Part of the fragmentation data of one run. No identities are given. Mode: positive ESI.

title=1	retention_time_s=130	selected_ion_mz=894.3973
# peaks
894.3969 100
638.1578 98
594.1677 16
521.1395 8
656.1667 4
END

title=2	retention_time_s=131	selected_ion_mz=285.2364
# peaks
285.2374 100
240.1467 25
268.1513 10
119.0908 9
133.0853 7
END

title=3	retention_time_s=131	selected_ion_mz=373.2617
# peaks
295.1971 100
356.1124 23
355.2287 20
373.2641 18
284.2634 10
296.9139 8
73.0533 5
END

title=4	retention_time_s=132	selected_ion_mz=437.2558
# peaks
377.1984 100
379.2162 6
END

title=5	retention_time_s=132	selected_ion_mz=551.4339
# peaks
295.1944 100
551.4387 60
431.1281 7
END

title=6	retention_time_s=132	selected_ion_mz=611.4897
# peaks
551.4339 100
295.1947 97
355.2158 7
END

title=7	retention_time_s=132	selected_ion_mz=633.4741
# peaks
573.4156 100
616.1752 35
377.1980 5
END

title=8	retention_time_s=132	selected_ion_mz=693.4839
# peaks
573.4121 100
633.4221 82
377.1979 11
633.1820 8
633.3792 7
437.2066 6
633.2725 5
573.2597 4
633.4923 3
END

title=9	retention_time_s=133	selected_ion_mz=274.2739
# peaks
274.2774 100
257.1407 29
END

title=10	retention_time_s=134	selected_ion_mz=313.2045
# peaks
295.1920 100
149.0242 43
91.0552 39
205.0875 9
239.0737 7
194.1251 3
END

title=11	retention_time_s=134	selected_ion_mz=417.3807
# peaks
417.3810 100
297.1942 37
296.1988 18
295.1943 13
357.2174 13
357.2520 3
356.2182 3
284.2708 2
223.1497 1
385.1454 1
88.1116 1
END

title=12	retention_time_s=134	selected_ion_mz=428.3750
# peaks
428.3713 100
309.2812 29
271.1555 21
411.1741 8
369.1290 7
310.1707 6
277.2161 5
327.0717 5
85.0300 4
165.0897 4
368.1284 4
133.0856 3
299.1444 3
121.0629 2
325.3297 2
383.2780 2
299.1607 2
73.0314 2
89.0597 2
411.1489 2
102.1334 2
100.1119 1
END

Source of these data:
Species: Homo sapiens
Study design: Study of how chronic exercise training and an acute exercise session affect metabolic risk factors and adipose tissue in overweight adults. Adipose tissue was sampled before and one hour after a 1 h exercise session. Pooled plasma, lipid standards and experiment pools serve as controls.
Material: subcutaneous adipose tissue
Method: QTOF positive mode
Treatment: before acute exercise
Project: Metabolomics Workbench ST000777 - GNPS - Metabolic Adaptations to Chronic and Acute Exercise in Overweight Adults (ATX-Study) preliminary data
Repository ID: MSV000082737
